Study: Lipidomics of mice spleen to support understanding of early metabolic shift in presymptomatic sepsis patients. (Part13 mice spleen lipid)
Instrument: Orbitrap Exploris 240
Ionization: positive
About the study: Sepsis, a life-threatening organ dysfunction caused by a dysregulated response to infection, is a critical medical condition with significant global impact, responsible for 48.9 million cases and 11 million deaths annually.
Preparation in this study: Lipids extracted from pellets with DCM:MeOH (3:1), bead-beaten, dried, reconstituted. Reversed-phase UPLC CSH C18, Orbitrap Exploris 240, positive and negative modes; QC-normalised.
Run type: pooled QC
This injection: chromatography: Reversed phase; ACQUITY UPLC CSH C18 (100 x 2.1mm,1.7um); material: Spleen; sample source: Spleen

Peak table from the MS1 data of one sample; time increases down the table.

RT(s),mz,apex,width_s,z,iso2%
856,920.709,7.9e5,2,-,-
856,635.501,5.9e6,4,1,18
856,1311.300,1.1e6,5,1,-
856,1444.374,1.1e6,6,-,-
856,1190.262,9.2e5,8,-,-
856,313.274,9.0e5,3,-,-
856,341.305,8.6e5,3,-,-
856,999.298,8.4e5,7,-,-
856,597.545,8.0e5,3,-,-
856,1277.412,7.2e5,3,-,-
857,1308.300,1.3e6,5,1,-
857,687.515,1.2e6,3,-,-
857,1448.381,1.2e6,6,-,-
857,642.603,9.2e5,3,-,-
858,1273.256,1.6e6,14,-,-
858,1342.333,1.3e6,7,-,-
858,1354.253,1.1e6,15,-,-
858,750.407,9.5e5,3,-,-
858,1341.335,9.1e5,4,-,-
858,1098.321,9.1e5,5,-,-
858,722.527,8.8e5,9,-,-
858,705.501,8.2e5,5,-,-
858,1193.257,8.1e5,18,-,-
858,1253.334,7.6e5,6,-,-
858,1232.380,7.5e5,7,-,-
858,850.251,6.6e5,6,-,-
858,1288.271,6.5e5,5,-,-
858,1143.261,5.9e5,5,-,-
858,684.204,4.2e5,8,-,-
858,1112.339,4.3e6,3,1,-
858,1115.226,3.5e6,3,-,-
858,1122.241,3.3e6,8,1,19
858,1099.327,2.0e6,5,1,88
858,894.696,1.6e6,4,1,-
858,1084.306,1.6e6,5,1,97
858,640.587,1.5e6,5,1,-
858,1233.383,1.0e6,4,1,-
858,1103.319,9.9e5,5,-,-
858,415.037,8.8e5,3,-,-
858,225.043,8.6e5,3,-,-
